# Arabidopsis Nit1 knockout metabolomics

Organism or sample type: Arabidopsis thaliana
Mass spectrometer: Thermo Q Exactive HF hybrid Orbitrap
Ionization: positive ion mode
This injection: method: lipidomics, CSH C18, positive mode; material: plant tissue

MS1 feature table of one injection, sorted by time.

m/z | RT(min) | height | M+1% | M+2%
346.2614 | 3.44 | 1.4e6 | - | -
175.1484 | 3.44 | 1.3e6 | - | -
145.1013 | 3.44 | 1.2e6 | - | -
730.4667 | 3.44 | 1.2e6 | - | -
605.4788 | 3.44 | 1.1e6 | - | -
321.2579 | 3.44 | 9.0e5 | - | -
193.1588 | 3.44 | 8.6e5 | - | -
141.0699 | 3.44 | 7.2e5 | - | -
133.1013 | 3.44 | 7.0e5 | - | -
267.2108 | 3.44 | 6.9e5 | - | -
188.0550 | 3.44 | 6.4e5 | - | -
285.2214 | 3.44 | 5.5e5 | - | -
349.2532 | 3.44 | 5.4e5 | - | -
615.4571 | 3.44 | 5.2e5 | - | -
142.0778 | 3.44 | 5.2e5 | - | -
495.3626 | 3.44 | 5.1e5 | - | -
767.5301 | 3.44 | 5.0e5 | - | -
159.1169 | 3.44 | 4.7e5 | - | -
129.0699 | 3.44 | 4.6e5 | - | -
137.8536 | 3.44 | 4.9e6 | - | -
459.3623 | 3.44 | 4.5e6 | 39 | 5
137.8570 | 3.44 | 3.4e6 | - | -
345.2582 | 3.44 | 3.2e6 | - | -
549.4108 | 3.44 | 3.0e6 | 52 | -
307.2422 | 3.44 | 2.9e6 | 23 | -
167.0340 | 3.44 | 2.9e6 | - | -
822.5654 | 3.44 | 2.5e6 | 53 | -
788.5446 | 3.44 | 2.3e6 | 34 | -
429.3159 | 3.44 | 2.1e6 | 36 | -
138.1043 | 3.44 | 2.1e6 | - | -
121.0286 | 3.44 | 1.8e6 | - | -
627.4778 | 3.44 | 1.8e6 | - | -
261.1487 | 3.44 | 1.5e6 | - | -
138.1078 | 3.44 | 1.4e6 | - | -
191.0705 | 3.44 | 1.4e6 | - | -
628.4820 | 3.44 | 1.2e6 | - | -
1119.8538 | 3.44 | 1.2e6 | 99 | -
471.3631 | 3.44 | 1.0e6 | - | -
411.3049 | 3.44 | 9.4e5 | - | -
128.0621 | 3.44 | 9.4e5 | - | -
